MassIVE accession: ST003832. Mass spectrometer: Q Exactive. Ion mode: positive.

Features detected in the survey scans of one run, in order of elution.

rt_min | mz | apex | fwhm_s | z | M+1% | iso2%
13.23 | 988.705 | 1.0e5 | 17 | - | - | -
13.23 | 598.068 | 8.1e4 | 16 | - | - | -
13.23 | 152.057 | 7.8e4 | 51 | - | - | -
13.23 | 155.048 | 7.7e4 | 53 | - | - | -
13.23 | 405.009 | 5.2e4 | 16 | - | - | -
13.23 | 467.107 | 5.1e4 | 14 | - | - | -
13.23 | 570.939 | 4.7e4 | 28 | - | - | -
13.25 | 599.065 | 7.6e4 | 14 | 1 | 22 | -
13.25 | 587.994 | 5.2e4 | 25 | - | - | -
13.25 | 603.024 | 4.4e4 | 14 | - | - | -
13.25 | 549.959 | 4.1e4 | 19 | - | - | -
13.28 | 988.765 | 1.0e5 | 9 | - | - | -
13.28 | 988.530 | 6.6e4 | 22 | - | - | -
13.28 | 525.991 | 6.2e4 | 20 | - | - | -
13.31 | 988.588 | 9.0e4 | 30 | - | - | -
13.33 | 988.647 | 8.5e4 | 33 | - | - | -
13.33 | 988.822 | 7.3e4 | 12 | - | - | -
13.33 | 177.087 | 6.9e4 | 30 | - | - | -
13.38 | 988.940 | 4.9e4 | 16 | - | - | -
13.44 | 988.411 | 5.6e4 | 19 | - | - | -
13.44 | 989.058 | 5.1e4 | 16 | - | - | -
13.44 | 988.351 | 4.5e4 | 30 | - | - | -
13.51 | 714.975 | 1.0e5 | 11 | - | - | -
13.51 | 988.998 | 5.5e4 | 23 | - | - | -
13.56 | 857.867 | 4.6e4 | 9 | - | - | -
13.59 | 129.102 | 9.3e4 | 25 | - | - | -
13.59 | 191.077 | 6.7e4 | 20 | - | - | -
13.62 | 246.181 | 4.0e5 | 20 | 1 | 15 | -
13.62 | 154.124 | 2.7e5 | 20 | - | - | -
13.62 | 129.139 | 1.8e5 | 29 | 1 | 10 | -
13.62 | 136.100 | 1.2e5 | 19 | - | - | -
13.62 | 779.880 | 1.1e5 | 35 | - | - | -
13.62 | 90.094 | 9.2e4 | 20 | - | - | -
13.62 | 154.130 | 8.2e4 | 17 | - | - | -
13.62 | 366.214 | 6.7e4 | 19 | - | - | -
13.62 | 84.081 | 6.4e4 | 20 | - | - | -
13.64 | 199.091 | 1.4e5 | 20 | - | - | -
13.64 | 714.474 | 1.2e5 | 17 | 1 | 41 | -
13.64 | 779.971 | 9.4e4 | 20 | - | - | -
13.64 | 179.035 | 4.2e4 | 26 | - | - | -
13.67 | 857.468 | 1.2e5 | 46 | - | - | -
13.67 | 177.109 | 9.0e4 | 17 | - | - | -
13.72 | 779.790 | 1.3e5 | 32 | - | - | -
13.75 | 144.982 | 4.4e5 | 88 | - | - | -
13.75 | 714.725 | 2.4e5 | 32 | - | - | -
13.77 | 234.982 | 8.7e4 | 14 | - | - | -
13.77 | 857.067 | 3.9e4 | 12 | - | - | -
13.80 | 779.425 | 2.0e5 | 26 | - | - | -
13.80 | 714.808 | 1.9e5 | 20 | - | - | -
13.80 | 780.062 | 1.1e5 | 17 | - | - | -
13.80 | 857.368 | 1.0e5 | 25 | - | - | -
13.80 | 952.408 | 4.4e4 | 22 | - | - | -
13.82 | 714.558 | 1.9e5 | 37 | 3 | 109 | -
13.87 | 366.040 | 4.9e5 | 18 | - | - | -
13.87 | 136.062 | 4.0e5 | 74 | - | - | -
13.87 | 780.244 | 6.7e4 | 18 | - | - | -
13.90 | 367.134 | 4.0e5 | 11 | 1 | 12 | -
13.90 | 714.642 | 3.4e5 | 6 | - | - | -
13.90 | 779.517 | 2.6e5 | 31 | 1 | 11 | -
13.90 | 555.146 | 2.3e5 | 9 | 1 | 17 | -
13.90 | 286.055 | 2.3e5 | 14 | 1 | 16 | -
13.90 | 194.045 | 1.8e5 | 14 | - | - | -
13.90 | 380.129 | 1.8e5 | 9 | - | - | -
13.90 | 70.065 | 1.6e5 | 8 | - | - | -
13.90 | 857.167 | 1.1e5 | 8 | 2 | 92 | -
13.90 | 857.767 | 9.4e4 | 8 | - | - | -
13.90 | 382.014 | 9.3e4 | 15 | - | - | -
13.90 | 476.196 | 8.2e4 | 12 | - | - | -
13.90 | 339.103 | 7.6e4 | 12 | - | - | -
13.90 | 425.139 | 7.4e4 | 11 | - | - | -
13.90 | 322.061 | 5.6e4 | 12 | - | - | -
13.90 | 779.151 | 5.1e4 | 11 | - | - | -
13.90 | 710.506 | 4.8e4 | 11 | - | - | -
13.90 | 422.035 | 4.7e4 | 12 | - | - | -
13.90 | 464.004 | 4.6e4 | 17 | - | - | -
13.90 | 952.743 | 4.5e4 | 42 | - | - | -
13.90 | 442.022 | 4.4e4 | 15 | - | - | -
13.90 | 441.134 | 4.1e4 | 8 | - | - | -
13.90 | 858.068 | 3.9e4 | 40 | - | - | -
13.93 | 276.071 | 2.6e5 | 14 | 1 | 14 | -
13.93 | 687.109 | 2.3e5 | 14 | 1 | 26 | -
13.93 | 779.608 | 2.2e5 | 31 | - | - | -
13.93 | 779.699 | 1.6e5 | 32 | - | - | -
13.93 | 660.172 | 1.5e5 | 9 | 1 | 29 | -
13.93 | 212.055 | 1.4e5 | 12 | - | - | -
13.93 | 715.142 | 1.1e5 | 12 | - | - | -
13.93 | 857.569 | 1.0e5 | 31 | - | - | -
13.93 | 681.098 | 7.6e4 | 9 | - | - | -
13.93 | 714.391 | 6.8e4 | 11 | - | - | -
13.93 | 780.336 | 6.5e4 | 23 | - | - | -
13.93 | 857.970 | 6.3e4 | 9 | - | - | -
13.93 | 828.254 | 5.8e4 | 28 | - | - | -
13.93 | 199.143 | 5.5e4 | 17 | - | - | -
13.93 | 175.090 | 4.7e4 | 245 | - | - | -
13.93 | 240.050 | 4.5e4 | 14 | - | - | -
13.93 | 492.182 | 4.4e4 | 11 | - | - | -
13.93 | 176.034 | 4.3e4 | 11 | - | - | -
13.93 | 166.050 | 4.3e4 | 14 | - | - | -
13.95 | 258.060 | 1.3e5 | 14 | - | - | -
13.95 | 385.072 | 1.3e5 | 15 | 1 | 26 | -
13.95 | 407.054 | 8.0e4 | 18 | 1 | 40 | -
13.95 | 780.153 | 7.5e4 | 29 | - | - | -
13.95 | 400.053 | 4.6e4 | 11 | - | - | -
13.95 | 828.087 | 4.3e4 | 15 | - | - | -
13.98 | 714.975 | 1.5e5 | 9 | - | - | -
13.98 | 857.267 | 1.4e5 | 15 | - | - | -
13.98 | 388.022 | 1.3e5 | 20 | - | - | -
13.98 | 175.056 | 1.3e5 | 15 | - | - | -
13.98 | 715.058 | 1.1e5 | 49 | - | - | -
13.98 | 322.096 | 7.0e4 | 12 | - | - | -
13.98 | 367.043 | 6.6e4 | 18 | - | - | -
13.98 | 709.091 | 5.6e4 | 12 | - | - | -
14.00 | 116.071 | 1.4e5 | 34 | - | - | -
14.00 | 401.049 | 5.8e4 | 17 | - | - | -
14.00 | 703.080 | 5.1e4 | 12 | - | - | -
14.00 | 177.126 | 4.7e4 | 28 | - | - | -
14.03 | 123.040 | 2.2e5 | 378 | - | - | -
14.03 | 952.521 | 1.1e5 | 15 | - | - | -
14.03 | 175.131 | 9.5e4 | 24 | - | - | -
14.03 | 175.104 | 8.4e4 | 11 | - | - | -
14.03 | 715.307 | 7.7e4 | 17 | - | - | -
14.03 | 423.031 | 4.1e4 | 21 | - | - | -
14.03 | 715.391 | 4.0e4 | 35 | - | - | -
14.05 | 70.065 | 4.0e5 | 12 | - | - | -
14.05 | 175.108 | 1.4e5 | 34 | - | - | -
14.05 | 518.171 | 1.3e5 | 17 | 1 | 26 | -
14.05 | 74.023 | 5.8e4 | 17 | - | - | -
14.08 | 175.125 | 4.7e5 | 15 | - | - | -
14.08 | 130.098 | 3.9e5 | 26 | - | - | -
14.08 | 175.057 | 2.2e5 | 18 | - | - | -
14.08 | 157.108 | 1.1e5 | 23 | - | - | -
14.08 | 175.144 | 7.1e4 | 20 | - | - | -
14.08 | 185.060 | 6.8e4 | 24 | - | - | -
14.08 | 540.153 | 6.3e4 | 15 | - | - | -
14.08 | 73.063 | 6.3e4 | 18 | - | - | -
14.08 | 87.079 | 5.7e4 | 18 | - | - | -
14.08 | 528.180 | 5.0e4 | 14 | - | - | -
14.08 | 219.109 | 4.9e4 | 21 | - | - | -
14.10 | 184.130 | 3.1e5 | 28 | - | - | -
14.10 | 327.008 | 1.6e5 | 515 | - | - | -
14.10 | 386.206 | 1.5e5 | 23 | 1 | 14 | -
14.10 | 187.131 | 9.3e4 | 24 | - | - | -
14.10 | 73.063 | 6.7e4 | 21 | - | - | -
14.10 | 449.337 | 4.1e4 | 46 | - | - | -
14.10 | 280.136 | 3.9e4 | 293 | - | - | -
14.13 | 129.139 | 3.4e5 | 25 | - | - | -
14.13 | 175.179 | 2.0e5 | 8 | - | - | -
14.13 | 175.129 | 1.9e5 | 24 | - | - | -
14.13 | 779.335 | 1.4e5 | 12 | - | - | -
14.13 | 349.230 | 1.3e5 | 14 | - | - | -
14.13 | 72.081 | 9.4e4 | 20 | - | - | -
14.13 | 179.090 | 8.1e4 | 18 | - | - | -
14.13 | 175.106 | 8.0e4 | 26 | - | - | -
14.13 | 359.238 | 5.7e4 | 15 | - | - | -
14.13 | 393.194 | 5.4e4 | 15 | - | - | -
14.13 | 97.991 | 4.9e4 | 355 | - | - | -
14.13 | 830.756 | 4.4e4 | 14 | - | - | -
14.13 | 229.199 | 3.8e4 | 223 | - | - | -
14.13 | 254.092 | 3.8e4 | 17 | - | - | -
14.15 | 218.186 | 3.3e5 | 62 | - | - | -
14.15 | 207.109 | 3.0e5 | 20 | - | - | -
14.15 | 167.104 | 1.2e5 | 23 | - | - | -
14.15 | 138.105 | 1.2e5 | 21 | - | - | -
14.15 | 371.212 | 1.1e5 | 12 | - | - | -
14.15 | 253.096 | 1.0e5 | 23 | - | - | -
14.15 | 235.056 | 5.2e4 | 17 | - | - | -
14.15 | 175.095 | 4.7e4 | 18 | - | - | -
14.15 | 175.138 | 4.3e4 | 14 | - | - | -
14.18 | 219.083 | 2.9e5 | 20 | - | - | -
14.18 | 175.182 | 1.9e5 | 14 | - | - | -
14.18 | 175.055 | 1.0e5 | 11 | - | - | -
14.18 | 238.115 | 9.2e4 | 26 | - | - | -
14.18 | 381.220 | 7.0e4 | 17 | - | - | -
14.18 | 237.080 | 5.8e4 | 18 | - | - | -
14.18 | 152.047 | 4.7e4 | 290 | - | - | -
14.18 | 150.027 | 4.5e4 | 17 | - | - | -
14.18 | 259.075 | 4.2e4 | 20 | - | - | -
14.18 | 391.052 | 4.1e4 | 23 | - | - | -
14.18 | 248.123 | 3.8e4 | 23 | - | - | -
14.21 | 229.091 | 9.5e4 | 17 | - | - | -
14.21 | 213.075 | 7.1e4 | 17 | - | - | -
14.21 | 396.214 | 4.4e4 | 21 | - | - | -
14.21 | 186.133 | 4.2e4 | 31 | - | - | -
14.21 | 155.107 | 4.2e4 | 445 | - | - | -
14.23 | 175.112 | 3.5e5 | 29 | - | - | -
14.23 | 175.060 | 9.0e4 | 20 | - | - | -
14.23 | 185.193 | 6.5e4 | 31 | - | - | -
14.23 | 175.097 | 5.6e4 | 14 | - | - | -
14.31 | 219.189 | 4.8e4 | 49 | - | - | -
14.33 | 115.050 | 1.1e5 | 246 | - | - | -
14.33 | 179.035 | 4.5e4 | 45 | - | - | -
14.38 | 125.038 | 4.2e4 | 290 | - | - | -
14.46 | 102.055 | 1.6e5 | 51 | - | - | -
14.51 | 366.066 | 8.2e4 | 20 | - | - | -
14.51 | 371.021 | 6.0e4 | 22 | - | - | -
14.54 | 349.039 | 4.9e4 | 25 | - | - | -
14.59 | 142.948 | 7.8e4 | 172 | - | - | -
14.64 | 128.954 | 2.8e5 | 42 | - | - | -
14.67 | 779.335 | 4.1e4 | 9 | - | - | -
14.70 | 428.036 | 4.0e4 | 23 | - | - | -
